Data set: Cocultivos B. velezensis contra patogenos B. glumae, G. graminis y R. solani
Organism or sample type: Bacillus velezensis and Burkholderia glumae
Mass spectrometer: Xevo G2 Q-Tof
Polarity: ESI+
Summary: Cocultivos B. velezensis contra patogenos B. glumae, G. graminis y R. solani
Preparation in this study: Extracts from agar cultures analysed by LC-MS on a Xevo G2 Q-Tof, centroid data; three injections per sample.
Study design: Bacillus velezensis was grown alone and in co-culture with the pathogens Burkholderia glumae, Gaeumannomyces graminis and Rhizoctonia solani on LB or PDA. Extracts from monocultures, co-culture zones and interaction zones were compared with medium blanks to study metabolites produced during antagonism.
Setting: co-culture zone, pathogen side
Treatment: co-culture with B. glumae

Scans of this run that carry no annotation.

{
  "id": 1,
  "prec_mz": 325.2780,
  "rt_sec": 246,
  "ions": [[85.0773, 4.9], [93.0625, 1.8], [95.0888, 6.0], [97.0656, 2.2], [97.9434, 2.4], [164.9329, 2.4], [166.9927, 4.9], [174.0973, 2.6], [188.1030, 2.0], [195.0571, 2.0], [208.8753, 2.2], [209.8789, 100.0], [210.8827, 14.6], [227.8884, 36.1], [228.0500, 3.1], [228.8864, 3.5], [246.9058, 3.8], [311.1672, 1.9]]
}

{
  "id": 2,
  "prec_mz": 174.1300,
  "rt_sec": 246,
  "ions": [[77.0392, 9.7], [91.0576, 38.9], [106.0690, 40.6], [115.0593, 23.8], [117.0625, 83.7], [118.0665, 38.0], [127.0572, 12.4], [130.0668, 41.3], [131.0748, 44.2], [132.0804, 12.6], [133.0881, 9.3], [142.0602, 19.0], [143.0776, 24.1], [144.0711, 25.1], [144.0852, 100.0], [145.0898, 29.8], [158.1013, 65.6], [159.1110, 20.0]]
}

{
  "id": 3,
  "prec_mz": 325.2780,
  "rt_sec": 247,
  "ions": [[70.0654, 2.8], [85.0753, 6.2], [93.0780, 4.8], [108.0852, 5.9], [108.0988, 2.6], [121.0867, 2.9], [132.0665, 3.4], [132.8974, 8.2], [195.1126, 3.8], [207.8790, 5.4], [209.8748, 100.0], [210.8802, 8.5], [215.1853, 3.1], [227.8908, 41.6], [228.8962, 4.5], [240.2289, 4.0], [245.8990, 13.5], [296.2238, 3.8]]
}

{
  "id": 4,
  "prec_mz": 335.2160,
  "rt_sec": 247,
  "ions": [[106.0680, 43.4], [107.0522, 14.0], [119.0733, 10.7], [134.1017, 14.1], [135.0807, 49.5], [146.0612, 15.5], [158.0990, 17.9], [162.0950, 100.0], [163.0936, 8.0], [199.1337, 6.7], [258.8925, 13.6], [263.1243, 13.0], [276.9071, 14.6], [290.1450, 17.0], [303.1558, 11.9], [305.1667, 13.5], [319.1870, 9.8], [335.2134, 29.0]]
}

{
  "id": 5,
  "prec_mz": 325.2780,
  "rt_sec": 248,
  "ions": [[85.0780, 14.6], [98.0649, 3.3], [123.1234, 3.5], [151.1270, 3.4], [167.0659, 3.6], [167.1260, 5.1], [187.2160, 14.2], [191.9030, 4.6], [207.8803, 10.3], [208.8892, 4.5], [209.8794, 100.0], [210.8850, 13.3], [211.1284, 5.4], [227.8851, 27.3], [240.2374, 3.7], [245.8983, 17.1], [254.9489, 6.2], [311.0750, 5.1]]
}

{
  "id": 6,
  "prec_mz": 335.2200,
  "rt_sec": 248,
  "ions": [[93.0603, 7.6], [95.0879, 7.2], [106.0670, 37.1], [134.0638, 7.4], [134.0990, 30.9], [135.0856, 44.3], [143.0777, 8.7], [144.0882, 11.0], [158.1067, 10.3], [162.0941, 100.0], [163.0957, 10.3], [214.1570, 7.7], [276.9007, 7.3], [287.1639, 9.1], [305.1698, 8.7], [319.1842, 12.2], [320.1955, 7.2], [335.2192, 11.7]]
}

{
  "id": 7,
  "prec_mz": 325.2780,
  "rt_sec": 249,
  "ions": [[85.0807, 13.8], [98.0956, 5.7], [133.1034, 3.1], [192.8728, 7.7], [199.1321, 3.5], [207.8861, 9.9], [208.0847, 3.3], [208.8887, 5.3], [209.8778, 100.0], [210.1788, 4.6], [210.8736, 6.1], [225.8938, 5.0], [227.7496, 3.1], [227.8882, 79.5], [245.8905, 10.2], [245.9051, 10.7], [268.9051, 3.2], [306.2190, 3.5]]
}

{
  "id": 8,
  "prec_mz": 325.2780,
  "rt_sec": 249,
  "ions": [[70.0711, 6.7], [85.0813, 14.0], [88.0245, 4.4], [91.0581, 6.5], [109.9703, 3.1], [115.0601, 3.3], [167.0701, 8.6], [187.0484, 3.8], [198.9299, 5.9], [209.1200, 4.8], [209.8772, 100.0], [210.8785, 13.4], [227.8890, 77.3], [228.8891, 13.5], [243.8915, 6.4], [245.8974, 5.6], [250.9022, 4.4], [275.6927, 4.2]]
}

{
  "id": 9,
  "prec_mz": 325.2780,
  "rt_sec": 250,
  "ions": [[77.0417, 2.6], [88.0258, 5.1], [97.0297, 3.5], [115.9629, 11.0], [116.0555, 3.0], [144.0847, 3.6], [183.1102, 6.2], [192.8713, 3.2], [207.8893, 13.7], [209.8799, 100.0], [210.8746, 5.6], [227.8902, 27.1], [228.8936, 2.9], [243.9046, 3.0], [245.8998, 8.9], [266.7988, 2.7], [268.2924, 6.3], [276.1332, 2.5]]
}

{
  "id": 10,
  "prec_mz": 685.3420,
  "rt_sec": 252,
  "ions": [[95.0510, 1.6], [105.0743, 1.5], [107.0519, 15.0], [117.0650, 1.2], [133.0676, 3.5], [135.0833, 100.0], [136.0884, 9.9], [145.0674, 4.4], [145.1035, 1.1], [147.0833, 2.7], [161.0961, 1.2], [173.0997, 21.2], [174.1037, 2.3], [191.1087, 4.3], [209.1215, 8.4], [233.1248, 1.8], [325.1807, 2.9], [457.2411, 3.2]]
}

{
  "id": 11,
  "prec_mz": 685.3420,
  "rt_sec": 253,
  "ions": [[107.0516, 19.3], [117.0721, 1.4], [133.0682, 3.2], [135.0834, 100.0], [136.0863, 7.7], [145.0677, 2.9], [145.0998, 1.2], [147.0828, 3.1], [161.0963, 1.2], [173.0991, 21.9], [174.1031, 2.1], [191.1088, 3.4], [209.1210, 10.7], [210.1255, 1.1], [233.1211, 1.1], [325.1870, 2.1], [457.2435, 4.4]]
}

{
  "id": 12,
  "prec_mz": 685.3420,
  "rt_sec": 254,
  "ions": [[105.0736, 1.1], [107.0514, 13.4], [108.0568, 1.3], [117.0735, 1.1], [133.0677, 2.4], [135.0833, 100.0], [136.0871, 6.6], [145.0677, 2.0], [145.1031, 1.3], [147.0823, 2.6], [161.1007, 1.4], [173.0993, 18.4], [174.1049, 2.6], [191.1100, 2.6], [209.1210, 8.2], [325.1880, 2.1], [457.2412, 4.3]]
}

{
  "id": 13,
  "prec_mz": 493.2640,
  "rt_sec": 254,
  "ions": [[77.0397, 3.4], [107.0503, 26.6], [117.0719, 3.2], [119.0416, 3.3], [135.0832, 100.0], [135.1147, 5.0], [136.0791, 3.6], [136.0895, 13.3], [146.0782, 2.7], [147.0863, 6.8], [158.0766, 5.2], [161.0988, 5.4], [174.1256, 3.6], [198.1333, 5.0], [209.1149, 3.7], [268.1806, 2.8], [323.1944, 3.8], [365.1586, 2.9]]
}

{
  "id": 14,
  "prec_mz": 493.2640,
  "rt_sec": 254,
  "ions": [[107.0465, 27.2], [107.0568, 4.7], [108.0511, 1.8], [111.0892, 2.1], [115.0488, 3.8], [117.0744, 2.1], [132.0893, 2.4], [135.0830, 100.0], [136.0856, 19.2], [159.0750, 1.7], [173.1036, 2.5], [184.1369, 2.0], [209.1548, 1.7], [230.1187, 2.5], [293.1675, 2.0], [462.3053, 1.9], [463.2929, 1.8], [493.2634, 3.2]]
}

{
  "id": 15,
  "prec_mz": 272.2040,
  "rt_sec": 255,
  "ions": [[132.0860, 9.8], [143.0748, 11.5], [144.0843, 17.6], [157.0934, 16.4], [158.0981, 55.1], [170.0997, 11.4], [171.1092, 11.2], [172.1151, 21.2], [173.1203, 10.9], [174.1336, 21.6], [184.1152, 50.6], [185.1217, 32.1], [198.1309, 85.9], [199.1385, 100.0], [200.1456, 75.4], [214.1626, 60.9], [215.1706, 33.6], [272.2070, 9.0]]
}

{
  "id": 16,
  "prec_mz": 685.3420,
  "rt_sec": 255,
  "ions": [[95.0507, 1.2], [107.0517, 16.2], [117.0754, 1.0], [131.0544, 1.2], [133.0687, 3.6], [135.0835, 100.0], [136.0867, 7.5], [137.0888, 1.0], [145.0687, 4.4], [145.1048, 1.2], [147.0809, 1.9], [173.1004, 18.5], [191.1070, 3.1], [209.1221, 12.4], [233.1207, 2.8], [325.1839, 3.0], [457.2442, 4.2], [458.2366, 1.2]]
}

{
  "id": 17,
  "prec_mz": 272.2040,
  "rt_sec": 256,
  "ions": [[130.0711, 11.9], [131.0757, 18.3], [144.0836, 19.8], [157.0945, 20.4], [158.0992, 56.0], [170.0993, 13.9], [171.1080, 16.2], [172.1140, 15.7], [174.1308, 23.7], [184.1157, 79.8], [185.1225, 35.8], [186.1255, 16.5], [198.1309, 100.0], [199.1387, 97.2], [200.1468, 85.4], [201.1504, 13.7], [214.1633, 80.2], [215.1686, 40.0]]
}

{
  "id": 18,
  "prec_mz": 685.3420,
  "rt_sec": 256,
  "ions": [[107.0523, 22.4], [115.0553, 1.5], [128.0599, 1.3], [131.0466, 1.6], [133.0688, 4.0], [135.0834, 100.0], [136.0860, 7.7], [145.0675, 4.8], [147.0826, 3.1], [158.0758, 2.2], [173.0990, 23.7], [191.1086, 3.6], [209.1223, 13.6], [233.1180, 2.0], [264.1117, 1.9], [267.1388, 1.7], [325.1852, 2.6], [457.2420, 8.2]]
}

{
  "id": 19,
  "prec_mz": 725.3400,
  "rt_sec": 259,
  "ions": [[159.1011, 2.5], [173.0983, 2.5], [183.1566, 2.5], [203.1445, 2.8], [213.1088, 2.7], [237.0779, 3.5], [319.2126, 2.2], [340.0341, 2.2], [349.2000, 3.0], [356.1313, 2.5], [360.1769, 2.8], [397.8920, 2.3], [419.2964, 2.5], [452.3442, 2.3], [554.7190, 2.4], [593.2581, 4.3], [593.3022, 2.9], [725.3317, 100.0]]
}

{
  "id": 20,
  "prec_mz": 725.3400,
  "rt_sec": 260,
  "ions": [[138.9584, 2.1], [177.0641, 4.1], [198.1469, 3.1], [218.1263, 2.3], [240.2074, 2.6], [242.1108, 6.0], [269.0939, 2.2], [298.0019, 2.2], [305.1931, 4.2], [335.2234, 17.7], [347.2578, 2.2], [367.1620, 2.9], [418.1194, 2.3], [511.7299, 6.9], [652.9519, 3.3], [654.7001, 3.2], [706.3192, 2.4], [725.3387, 100.0]]
}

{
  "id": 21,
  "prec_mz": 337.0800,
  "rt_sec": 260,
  "ions": [[144.0850, 17.0], [151.0732, 11.3], [179.1537, 14.1], [205.0178, 22.3], [207.0394, 19.0], [207.0932, 14.6], [219.0346, 9.1], [238.1365, 18.2], [248.9969, 78.0], [249.9933, 23.4], [250.9627, 9.9], [250.9843, 18.1], [258.8844, 13.7], [265.0247, 100.0], [266.0327, 15.5], [267.0003, 11.3], [281.0539, 67.0], [319.2229, 9.5]]
}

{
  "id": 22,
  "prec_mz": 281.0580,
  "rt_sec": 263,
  "ions": [[81.0737, 22.3], [82.0742, 8.7], [88.0242, 24.1], [89.0194, 9.2], [93.0752, 8.4], [96.0826, 13.1], [105.0693, 36.4], [109.1037, 9.0], [116.0564, 30.5], [117.0724, 17.1], [119.0914, 8.2], [132.0796, 12.6], [142.0651, 22.6], [144.0834, 100.0], [145.0803, 10.9], [198.9354, 18.1], [238.1297, 13.9], [248.9955, 8.4]]
}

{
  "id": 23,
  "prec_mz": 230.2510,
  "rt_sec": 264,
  "ions": [[77.0395, 26.0], [91.0611, 4.6], [95.0516, 34.7], [96.0513, 5.2], [105.0362, 20.0], [106.0354, 5.7], [108.0267, 8.8], [109.0784, 5.7], [116.0580, 6.4], [117.0793, 5.9], [119.0616, 4.3], [131.0910, 4.8], [141.0587, 4.8], [151.0427, 100.0], [152.0458, 7.9], [191.1487, 5.9], [216.0921, 5.0], [228.0963, 4.8]]
}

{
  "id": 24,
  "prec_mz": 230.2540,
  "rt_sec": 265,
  "ions": [[65.0406, 2.2], [77.0415, 28.8], [78.0469, 2.5], [80.0296, 2.2], [95.0524, 20.7], [96.0551, 3.8], [105.0355, 17.5], [106.0410, 4.7], [106.0703, 1.2], [108.0248, 15.0], [123.0466, 3.4], [124.0502, 1.4], [139.0508, 3.0], [151.0419, 100.0], [152.0470, 20.2], [153.0498, 1.2], [168.0568, 1.3], [169.0621, 1.2]]
}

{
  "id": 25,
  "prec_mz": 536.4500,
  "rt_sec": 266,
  "ions": [[81.0758, 1.9], [88.0784, 3.0], [97.0780, 2.4], [110.0834, 1.9], [123.1213, 2.0], [152.0739, 3.2], [165.1418, 3.5], [174.1287, 4.2], [211.1478, 50.2], [212.1526, 4.1], [220.1031, 4.3], [239.2424, 1.8], [284.2501, 2.7], [326.3110, 13.9], [370.2222, 2.1], [494.2964, 2.1], [518.4299, 2.4], [536.4484, 100.0]]
}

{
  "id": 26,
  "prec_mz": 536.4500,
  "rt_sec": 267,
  "ions": [[69.0717, 2.9], [97.0790, 5.9], [114.0963, 3.6], [123.0969, 5.3], [189.0244, 3.0], [203.0948, 3.4], [211.1484, 89.3], [212.1474, 3.4], [220.0959, 6.3], [221.0941, 3.3], [257.2704, 4.8], [280.2021, 3.9], [325.2717, 4.4], [326.3149, 16.8], [327.3174, 5.4], [331.2093, 3.3], [518.4451, 3.5], [536.4487, 100.0]]
}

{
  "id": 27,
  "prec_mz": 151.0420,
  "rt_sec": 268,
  "ions": [[65.0427, 5.4], [67.0574, 5.4], [69.0003, 11.3], [78.0471, 24.8], [80.0294, 10.9], [89.0082, 5.9], [94.0724, 6.1], [95.0508, 75.7], [96.0529, 10.6], [103.0588, 6.1], [108.0236, 100.0], [109.0119, 7.1], [109.0252, 6.4], [110.0211, 6.8], [123.0230, 5.9], [124.9583, 9.4], [127.0580, 6.1], [151.0453, 26.2]]
}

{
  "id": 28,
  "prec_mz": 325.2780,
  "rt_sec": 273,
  "ions": [[69.0762, 3.9], [93.0711, 4.4], [117.0595, 2.8], [124.0200, 2.6], [135.1205, 2.7], [180.1237, 2.4], [205.0311, 4.5], [207.8804, 17.8], [209.8758, 100.0], [210.8830, 6.9], [227.8889, 39.1], [227.9919, 2.5], [228.8812, 2.7], [237.1591, 2.5], [245.9013, 9.2], [266.1119, 2.5], [274.9700, 3.7], [284.1465, 2.7]]
}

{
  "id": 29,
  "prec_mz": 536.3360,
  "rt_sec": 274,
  "ions": [[69.0718, 5.3], [79.0568, 7.2], [81.0729, 12.8], [83.0877, 10.5], [93.0729, 11.6], [95.0883, 29.0], [97.0686, 3.7], [97.1040, 11.7], [107.0891, 10.4], [109.1040, 12.7], [111.0837, 4.0], [114.0948, 43.8], [121.1043, 16.4], [135.1197, 15.4], [149.1361, 8.5], [174.1331, 3.8], [325.2786, 100.0], [326.2827, 17.2]]
}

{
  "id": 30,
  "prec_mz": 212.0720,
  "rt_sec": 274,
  "ions": [[65.0426, 1.5], [91.0433, 6.5], [96.0057, 7.4], [102.0365, 8.5], [108.0065, 9.6], [109.0121, 14.6], [122.0087, 8.6], [123.0160, 11.7], [124.0165, 1.4], [135.0183, 8.9], [138.9724, 1.4], [139.9788, 3.1], [165.9834, 12.8], [166.9893, 100.0], [167.9913, 8.8], [168.9845, 2.7], [168.9944, 1.2], [198.9571, 3.2]]
}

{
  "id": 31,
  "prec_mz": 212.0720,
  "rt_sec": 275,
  "ions": [[91.0442, 8.2], [94.9929, 5.4], [95.0915, 3.0], [96.0072, 3.8], [102.0372, 2.6], [103.0380, 2.5], [108.0045, 17.4], [109.0139, 15.0], [122.0085, 15.4], [123.0163, 11.8], [135.0163, 12.5], [165.0667, 5.0], [165.9816, 13.9], [166.9885, 100.0], [167.0201, 2.2], [167.9055, 2.6], [168.9855, 2.3], [184.1153, 4.1]]
}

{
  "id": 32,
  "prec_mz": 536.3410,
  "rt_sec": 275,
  "ions": [[69.0725, 5.0], [79.0570, 3.4], [81.0726, 18.1], [83.0896, 11.8], [93.0723, 7.6], [95.0885, 17.5], [97.0664, 4.2], [97.1054, 7.3], [107.0885, 9.0], [109.1029, 7.5], [111.0839, 3.6], [114.0942, 43.2], [121.1036, 12.1], [135.1199, 11.8], [149.1357, 5.3], [174.1298, 3.8], [325.2781, 100.0], [326.2803, 19.2]]
}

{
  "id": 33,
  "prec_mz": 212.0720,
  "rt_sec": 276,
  "ions": [[77.0454, 8.4], [91.0440, 16.3], [94.9937, 7.1], [96.9578, 7.6], [108.0054, 22.0], [109.0130, 19.2], [122.0060, 23.0], [123.0103, 26.0], [123.0193, 10.4], [123.0228, 12.9], [138.9705, 24.7], [139.9769, 7.6], [153.0761, 9.4], [163.0816, 6.7], [165.9817, 18.7], [166.9916, 100.0], [167.9943, 20.1], [168.0679, 6.5]]
}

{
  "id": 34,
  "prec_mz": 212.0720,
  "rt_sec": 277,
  "ions": [[72.0460, 3.2], [95.0708, 4.5], [96.0017, 3.1], [98.0497, 4.7], [104.0478, 4.8], [106.0701, 3.6], [109.0142, 8.9], [122.0078, 11.1], [123.0154, 27.3], [135.0163, 7.6], [145.0936, 4.7], [152.0776, 3.2], [154.0859, 3.6], [165.9771, 4.0], [166.9782, 18.7], [166.9904, 100.0], [167.9886, 6.0], [185.1170, 5.1]]
}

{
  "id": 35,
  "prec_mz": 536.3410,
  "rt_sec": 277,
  "ions": [[67.0564, 5.0], [79.0577, 4.3], [81.0731, 12.1], [83.0898, 11.4], [93.0716, 14.2], [95.0890, 21.7], [97.1042, 10.6], [107.0873, 12.5], [109.1066, 11.7], [114.0950, 37.5], [121.1050, 11.5], [123.1190, 4.8], [135.1192, 14.0], [139.1130, 4.8], [149.1358, 7.2], [174.1311, 12.9], [325.2792, 100.0], [326.2831, 12.0]]
}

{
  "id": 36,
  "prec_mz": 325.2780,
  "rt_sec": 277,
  "ions": [[79.0543, 4.2], [81.0740, 4.0], [88.0207, 5.5], [91.0535, 6.9], [95.0879, 5.2], [131.0992, 6.3], [134.0658, 5.2], [135.0778, 5.8], [135.0935, 5.0], [149.0978, 5.7], [159.1098, 10.2], [192.8793, 5.0], [197.9458, 4.7], [209.8753, 100.0], [210.8740, 4.9], [227.8868, 56.3], [267.1164, 4.6], [274.9717, 5.5]]
}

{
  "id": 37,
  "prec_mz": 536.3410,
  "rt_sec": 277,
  "ions": [[81.0729, 13.1], [83.0888, 8.7], [85.1044, 6.2], [93.0741, 9.9], [95.0886, 24.8], [97.0679, 5.3], [97.1041, 14.0], [107.0875, 11.7], [109.1049, 8.1], [114.0940, 54.6], [121.1044, 9.2], [132.0848, 5.3], [135.1207, 14.5], [149.1354, 13.1], [174.1312, 32.1], [175.1311, 6.1], [325.2784, 100.0], [326.2812, 24.6]]
}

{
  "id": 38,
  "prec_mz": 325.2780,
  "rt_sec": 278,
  "ions": [[79.0552, 6.0], [93.0734, 7.0], [108.0911, 3.4], [121.1015, 4.9], [135.0836, 13.0], [137.0917, 7.6], [156.0835, 3.3], [198.9244, 4.0], [207.8661, 13.3], [209.8770, 100.0], [210.8809, 12.2], [227.8889, 59.4], [228.8809, 6.7], [243.8993, 3.4], [245.8988, 32.4], [246.8891, 15.4], [251.1322, 4.0], [319.1996, 3.5]]
}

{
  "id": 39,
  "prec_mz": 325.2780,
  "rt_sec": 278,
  "ions": [[71.0897, 4.1], [88.0819, 4.1], [95.0869, 8.9], [105.0735, 6.4], [115.0518, 3.9], [121.0962, 7.1], [123.0781, 3.9], [136.0902, 6.0], [148.0258, 4.0], [191.1437, 10.4], [198.9312, 5.2], [202.0349, 4.8], [207.8788, 4.0], [209.8793, 100.0], [210.8774, 20.8], [227.8895, 65.5], [245.8966, 5.9], [307.2115, 4.1]]
}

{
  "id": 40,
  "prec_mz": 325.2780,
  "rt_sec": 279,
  "ions": [[77.0441, 6.6], [94.0690, 7.1], [103.0592, 3.6], [121.1115, 3.9], [135.0840, 8.3], [149.0974, 4.4], [149.9082, 7.3], [150.1081, 5.0], [176.1063, 5.6], [191.1396, 4.2], [207.8819, 8.5], [209.8788, 100.0], [210.8840, 11.8], [225.8862, 8.4], [227.8864, 44.0], [228.8891, 8.1], [245.8994, 6.7], [280.2192, 3.9]]
}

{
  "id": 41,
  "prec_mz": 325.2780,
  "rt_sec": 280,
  "ions": [[93.0715, 6.7], [95.0883, 4.4], [105.0727, 4.9], [121.0662, 6.0], [135.0750, 12.1], [162.0971, 3.2], [165.1316, 5.4], [199.1365, 5.0], [207.8908, 5.8], [208.1129, 4.0], [209.8786, 100.0], [209.9577, 5.2], [210.8846, 13.3], [225.8920, 3.2], [227.8879, 53.6], [245.8955, 4.9], [261.2183, 3.2], [264.9097, 5.7]]
}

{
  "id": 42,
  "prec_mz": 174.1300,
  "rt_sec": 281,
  "ions": [[77.0403, 24.9], [90.0481, 18.0], [91.0575, 61.0], [92.0658, 7.6], [93.0600, 8.7], [103.0571, 9.9], [115.0568, 15.1], [117.0599, 33.8], [118.0700, 30.3], [128.0560, 7.6], [130.0683, 77.3], [131.0741, 8.0], [140.0595, 6.8], [142.0784, 15.5], [143.0765, 16.5], [144.0831, 100.0], [158.0995, 35.2], [159.1041, 16.1]]
}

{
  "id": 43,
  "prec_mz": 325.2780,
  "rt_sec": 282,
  "ions": [[95.0557, 3.8], [99.0859, 2.3], [121.1071, 4.0], [135.0849, 6.0], [141.9602, 2.4], [149.1022, 7.4], [154.0764, 2.3], [162.1337, 3.0], [165.1276, 6.8], [170.1017, 2.4], [184.1159, 4.7], [200.9344, 2.7], [209.8785, 100.0], [210.8792, 11.2], [227.8895, 37.3], [228.8937, 5.8], [245.8982, 16.7], [250.9053, 2.4]]
}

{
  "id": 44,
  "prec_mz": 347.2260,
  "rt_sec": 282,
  "ions": [[91.0592, 25.0], [93.0603, 11.0], [106.0691, 8.9], [108.0674, 7.8], [132.0844, 25.9], [134.0979, 61.6], [144.0848, 18.8], [145.0921, 20.5], [146.1010, 10.6], [158.1016, 31.4], [159.1082, 10.9], [160.1070, 11.6], [164.0995, 8.0], [174.1318, 100.0], [175.1298, 18.8], [176.1099, 7.8], [301.1771, 9.6], [317.2091, 12.6]]
}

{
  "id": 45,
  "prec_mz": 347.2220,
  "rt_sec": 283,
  "ions": [[91.0576, 16.7], [106.0738, 15.1], [118.0684, 12.2], [132.0880, 33.5], [134.0992, 40.3], [135.1025, 27.9], [144.0850, 8.1], [145.0885, 14.7], [146.1042, 7.5], [158.0996, 39.5], [174.1316, 100.0], [175.1363, 9.7], [176.1101, 15.0], [197.2155, 7.3], [198.1403, 8.3], [220.0973, 9.0], [220.1108, 25.7], [249.1857, 6.9]]
}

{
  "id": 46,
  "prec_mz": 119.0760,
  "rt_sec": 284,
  "ions": [[77.0443, 12.7], [78.0473, 16.1], [91.0579, 100.0], [103.0532, 33.4], [104.0624, 13.2]]
}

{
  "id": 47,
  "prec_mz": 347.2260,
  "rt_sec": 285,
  "ions": [[91.0568, 17.6], [106.0697, 35.4], [119.0837, 22.1], [132.0800, 42.7], [134.0988, 87.9], [145.0906, 31.6], [157.0945, 16.0], [158.0981, 42.0], [159.1094, 20.3], [174.1320, 100.0], [175.1348, 23.6], [176.1119, 24.0], [287.1618, 12.9], [301.1693, 18.4], [317.2025, 57.2], [318.2085, 18.0], [331.2261, 18.3], [333.2189, 11.3]]
}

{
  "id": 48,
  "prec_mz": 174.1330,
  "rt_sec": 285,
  "ions": [[77.0427, 12.6], [90.0445, 7.4], [91.0566, 32.5], [106.0657, 21.7], [115.0575, 25.4], [117.0615, 55.0], [118.0675, 24.7], [127.0567, 8.3], [130.0675, 54.5], [131.0747, 21.4], [132.0832, 23.6], [141.0688, 11.9], [143.0779, 17.8], [144.0837, 100.0], [145.0879, 30.8], [157.0956, 11.0], [158.1001, 35.3], [159.1082, 11.2]]
}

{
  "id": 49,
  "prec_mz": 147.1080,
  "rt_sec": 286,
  "ions": [[64.9286, 100.0], [65.9563, 6.8], [75.0236, 13.4], [77.0484, 5.9], [79.0519, 14.6], [90.0500, 5.9], [91.0561, 11.5], [93.0612, 13.4], [96.0381, 7.4], [101.0361, 5.1], [102.0950, 5.5], [105.0728, 5.9], [105.9569, 44.8], [107.0185, 5.3], [115.0625, 10.0], [116.0600, 8.1], [117.0593, 14.4], [118.0686, 10.6]]
}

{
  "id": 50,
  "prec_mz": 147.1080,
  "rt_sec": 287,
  "ions": [[64.9299, 100.0], [78.0464, 10.4], [93.0643, 6.0], [98.0542, 9.1], [102.0411, 10.9], [105.0358, 12.7], [105.9578, 61.3], [109.0087, 5.8], [115.0513, 5.8], [116.0369, 6.0], [117.0611, 12.2], [118.0693, 34.0], [124.0219, 6.0], [126.0465, 6.2], [129.0734, 6.4], [131.0785, 7.8], [143.0754, 10.9], [145.0843, 6.0]]
}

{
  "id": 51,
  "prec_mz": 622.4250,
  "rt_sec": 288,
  "ions": [[79.0524, 14.6], [95.0503, 12.1], [101.0733, 15.2], [138.1304, 30.9], [140.1469, 65.7], [143.1231, 39.9], [169.1140, 10.5], [184.1378, 26.1], [186.1523, 38.6], [197.1096, 10.7], [207.1797, 100.0], [213.1015, 22.4], [238.1956, 23.2], [240.2113, 19.7], [256.2105, 18.0], [277.2038, 10.4], [284.1989, 14.1], [321.2202, 19.3]]
}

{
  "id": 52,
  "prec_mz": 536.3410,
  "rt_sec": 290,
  "ions": [[114.0941, 100.0], [115.0962, 5.1], [120.1603, 3.4], [122.1065, 2.1], [123.1183, 2.9], [132.1040, 10.2], [135.1186, 2.8], [145.0954, 1.7], [173.0970, 2.0], [174.1254, 10.2], [211.1433, 3.9], [226.1988, 3.5], [325.2789, 97.0], [326.2798, 24.2], [327.2896, 4.0], [364.3203, 4.6], [465.1816, 2.7], [479.2121, 7.8]]
}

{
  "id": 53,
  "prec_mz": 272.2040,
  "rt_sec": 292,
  "ions": [[130.0667, 12.4], [132.0874, 11.9], [144.0836, 16.4], [157.0953, 13.1], [158.1000, 55.8], [170.0992, 14.2], [171.1069, 13.3], [172.1175, 14.2], [174.1308, 20.1], [184.1151, 70.4], [185.1227, 38.9], [198.1311, 55.7], [199.1400, 66.2], [200.1459, 100.0], [201.1508, 13.8], [214.1628, 79.4], [215.1720, 42.5], [272.2030, 13.2]]
}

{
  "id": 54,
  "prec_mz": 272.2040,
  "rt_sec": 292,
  "ions": [[131.0723, 11.2], [132.0825, 11.8], [144.0839, 13.9], [156.0861, 15.9], [157.0918, 21.9], [158.1004, 51.9], [170.1001, 23.3], [171.1088, 22.0], [172.1162, 20.6], [173.1237, 13.3], [174.1303, 18.2], [184.1148, 43.1], [185.1198, 25.3], [198.1331, 39.5], [199.1376, 55.5], [200.1476, 100.0], [214.1631, 80.6], [215.1691, 41.4]]
}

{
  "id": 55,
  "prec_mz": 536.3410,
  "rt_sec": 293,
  "ions": [[84.0820, 2.4], [89.0199, 2.2], [95.0878, 4.3], [96.0826, 1.4], [97.1013, 1.7], [99.0716, 2.8], [109.1051, 2.3], [114.0947, 100.0], [115.0971, 12.7], [132.1062, 4.1], [133.1133, 1.7], [145.0918, 1.5], [174.1322, 13.2], [175.1315, 1.4], [175.1471, 1.8], [211.1511, 2.4], [325.2790, 29.8], [326.2696, 3.5]]
}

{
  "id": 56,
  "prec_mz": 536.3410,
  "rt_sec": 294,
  "ions": [[81.0717, 2.7], [83.0879, 2.5], [95.0877, 2.2], [97.0681, 5.3], [99.0732, 2.7], [114.0942, 100.0], [115.0970, 8.5], [118.0605, 2.1], [132.1037, 1.8], [144.0870, 2.3], [149.1369, 2.6], [172.1256, 3.1], [174.1323, 32.1], [175.1342, 3.7], [184.1088, 1.5], [318.2322, 1.7], [325.2816, 10.3], [326.2989, 1.5]]
}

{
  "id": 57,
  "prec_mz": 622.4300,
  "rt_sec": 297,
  "ions": [[79.0577, 15.5], [95.0521, 32.9], [105.0748, 16.0], [107.0892, 17.1], [119.0884, 35.6], [123.1102, 19.9], [138.1294, 23.0], [140.1466, 86.5], [143.1197, 26.9], [169.0887, 17.2], [184.1368, 34.5], [186.1532, 75.3], [207.1781, 100.0], [238.1959, 29.8], [256.2065, 21.8], [276.2000, 48.5], [284.2007, 51.9], [321.2256, 30.0]]
}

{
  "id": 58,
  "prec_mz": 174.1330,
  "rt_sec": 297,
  "ions": [[91.0583, 57.9], [103.0567, 20.0], [106.0698, 8.4], [108.0635, 10.1], [115.0496, 40.6], [116.0631, 12.1], [117.0621, 43.6], [118.0672, 16.8], [127.0567, 8.9], [128.0585, 12.5], [130.0686, 74.1], [131.0746, 10.9], [132.0828, 19.5], [143.0735, 21.4], [144.0832, 100.0], [145.0885, 17.4], [158.1000, 54.5], [159.0973, 15.9]]
}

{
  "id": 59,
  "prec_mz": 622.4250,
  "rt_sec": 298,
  "ions": [[95.0536, 16.2], [101.0718, 26.9], [138.1303, 32.0], [140.1465, 74.4], [143.1202, 40.2], [184.1341, 28.9], [186.1538, 48.9], [198.1635, 35.0], [207.1790, 100.0], [208.1812, 25.3], [213.0998, 12.0], [238.1976, 18.4], [240.2094, 25.4], [256.2113, 20.9], [276.1987, 22.7], [284.1997, 28.1], [321.2215, 22.9], [622.4318, 19.5]]
}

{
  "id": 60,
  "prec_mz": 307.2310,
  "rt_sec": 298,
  "ions": [[81.0741, 10.3], [91.0577, 11.2], [93.0734, 18.3], [95.0514, 16.4], [95.0893, 7.7], [105.0718, 17.8], [107.0894, 6.4], [109.0675, 100.0], [110.0681, 5.5], [111.0802, 8.7], [119.0913, 9.3], [121.0688, 10.2], [123.0849, 7.7], [165.1310, 9.8], [209.8779, 92.2], [210.8851, 19.8], [227.8898, 28.3], [245.8977, 6.0]]
}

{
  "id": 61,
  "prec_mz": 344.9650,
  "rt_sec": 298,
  "ions": [[118.0714, 17.5], [130.0673, 10.3], [132.0835, 12.7], [134.0945, 17.1], [135.0155, 8.8], [144.0886, 17.1], [156.0752, 19.5], [158.1042, 10.7], [159.1077, 13.8], [168.0876, 14.7], [170.1055, 10.7], [174.1304, 100.0], [215.0875, 8.8], [258.8970, 12.9], [275.1572, 8.3], [276.9065, 9.0], [282.1571, 12.7], [317.2008, 12.5]]
}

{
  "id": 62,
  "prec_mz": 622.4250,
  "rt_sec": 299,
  "ions": [[95.0524, 15.9], [133.1007, 10.0], [138.1320, 20.6], [140.1454, 77.6], [143.1213, 26.4], [170.0963, 8.8], [184.1372, 23.4], [186.1506, 21.9], [198.1635, 17.2], [207.1786, 100.0], [208.1835, 15.9], [213.1016, 14.4], [238.1952, 9.0], [239.1867, 10.1], [240.2096, 14.0], [256.2073, 10.8], [276.1999, 22.8], [284.2008, 23.8]]
}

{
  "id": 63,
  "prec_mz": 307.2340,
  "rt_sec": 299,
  "ions": [[77.0412, 11.2], [81.0755, 6.1], [83.0551, 7.9], [93.0723, 10.3], [95.0509, 15.0], [95.0882, 8.1], [105.0740, 10.2], [107.0898, 11.4], [109.0670, 100.0], [110.0694, 5.8], [119.0920, 5.8], [121.0701, 18.5], [122.0727, 5.2], [123.0835, 7.5], [209.8784, 88.5], [210.8751, 5.9], [227.8884, 33.5], [245.8907, 7.4]]
}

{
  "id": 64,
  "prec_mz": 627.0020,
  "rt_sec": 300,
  "ions": [[88.0232, 2.6], [116.0559, 100.0], [117.0579, 4.6], [118.0519, 2.2], [344.9651, 28.7], [345.9666, 2.9], [346.9618, 11.9], [347.9639, 1.1]]
}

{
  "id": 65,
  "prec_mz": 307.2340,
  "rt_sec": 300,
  "ions": [[81.0751, 7.9], [93.0749, 7.1], [95.0525, 6.9], [95.0857, 17.7], [105.0719, 5.1], [109.0681, 79.6], [121.0672, 5.2], [123.0857, 5.8], [157.1048, 4.5], [165.1306, 10.4], [192.8763, 4.7], [194.1481, 4.4], [206.8593, 4.9], [207.8732, 4.1], [207.8940, 4.1], [209.8787, 100.0], [210.8792, 8.3], [227.8909, 41.8]]
}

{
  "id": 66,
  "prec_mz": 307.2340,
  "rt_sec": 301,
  "ions": [[93.0713, 4.9], [95.0505, 3.7], [95.0845, 8.2], [109.0676, 56.1], [110.0698, 12.2], [117.0721, 7.3], [121.0670, 6.9], [129.0732, 4.1], [144.0950, 4.1], [165.1217, 6.5], [207.8799, 8.0], [209.8778, 100.0], [210.8790, 22.6], [210.8931, 8.0], [227.8919, 28.2], [228.8981, 3.8], [250.9085, 5.2], [266.9159, 5.2]]
}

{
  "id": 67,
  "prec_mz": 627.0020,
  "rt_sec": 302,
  "ions": [[88.0247, 2.5], [116.0558, 100.0], [117.0575, 3.9], [118.0518, 1.9], [344.9645, 27.3], [345.9661, 2.5], [346.9624, 12.5]]
}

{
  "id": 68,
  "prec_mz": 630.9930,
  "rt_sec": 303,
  "ions": [[59.9924, 1.2], [88.0244, 30.1], [89.0256, 2.3], [90.0205, 4.2], [116.0559, 100.0], [117.0586, 16.8], [118.0521, 15.5], [119.0537, 1.1], [346.9593, 3.6], [347.9683, 3.3], [348.9577, 1.8]]
}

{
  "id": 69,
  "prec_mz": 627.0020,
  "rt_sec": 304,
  "ions": [[88.0250, 1.9], [116.0559, 100.0], [117.0584, 3.1], [118.0514, 1.0], [344.9651, 21.9], [345.9692, 2.0], [346.9621, 11.8]]
}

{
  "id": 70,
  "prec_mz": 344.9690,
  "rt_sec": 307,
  "ions": [[103.0600, 5.5], [111.1047, 4.9], [118.0735, 5.3], [130.0703, 7.6], [132.0821, 40.2], [137.0481, 9.0], [145.0585, 14.1], [174.1320, 100.0], [174.1701, 5.1], [175.0920, 5.1], [176.1460, 6.2], [195.0985, 6.0], [216.1491, 7.6], [227.8748, 12.7], [258.9055, 5.3], [276.1282, 6.2], [315.1900, 8.6], [317.2038, 10.0]]
}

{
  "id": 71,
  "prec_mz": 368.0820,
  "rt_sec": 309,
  "ions": [[59.9954, 6.3], [67.0571, 9.0], [88.0240, 85.4], [90.0189, 4.4], [116.0557, 100.0], [117.0525, 6.9], [118.0511, 4.5], [130.9967, 8.4], [149.9379, 5.3], [158.1012, 4.4], [159.1265, 5.9], [173.0402, 10.5], [175.0409, 6.1], [202.0429, 4.9], [214.1212, 4.8], [322.1943, 5.8], [324.3285, 6.8], [329.1801, 5.1]]
}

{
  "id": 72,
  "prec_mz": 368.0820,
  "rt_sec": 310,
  "ions": [[59.9931, 4.6], [88.0243, 73.4], [92.0588, 6.2], [100.0787, 6.6], [116.0559, 100.0], [116.9812, 5.6], [117.0627, 6.9], [146.0978, 5.6], [149.9510, 4.7], [158.0989, 7.1], [173.0386, 26.4], [175.0395, 3.9], [201.0413, 4.4], [203.0370, 10.1], [203.1414, 6.2], [203.1752, 5.1], [226.9515, 4.3], [263.0503, 6.8]]
}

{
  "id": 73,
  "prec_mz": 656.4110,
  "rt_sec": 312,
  "ions": [[91.0580, 11.0], [101.0747, 12.2], [120.0841, 11.0], [132.0826, 16.2], [143.1211, 22.5], [169.1160, 16.7], [172.1186, 24.4], [174.1314, 100.0], [207.1786, 84.8], [208.1797, 11.3], [213.0988, 11.6], [218.1232, 39.6], [220.1362, 48.5], [274.1929, 28.3], [276.2005, 39.6], [318.1894, 51.5], [321.2227, 14.6], [393.2957, 11.1]]
}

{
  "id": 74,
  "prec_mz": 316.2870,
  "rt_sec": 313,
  "ions": [[67.0542, 3.7], [70.0667, 18.2], [85.0984, 4.5], [88.0788, 84.2], [91.0572, 6.2], [95.0881, 4.0], [103.0560, 14.9], [106.0885, 100.0], [107.0923, 7.3], [120.0844, 19.1], [156.0798, 3.4], [170.0996, 9.3], [171.1033, 12.0], [172.1123, 6.7], [184.1164, 7.3], [228.1076, 5.8], [255.2377, 21.1], [298.2794, 12.2]]
}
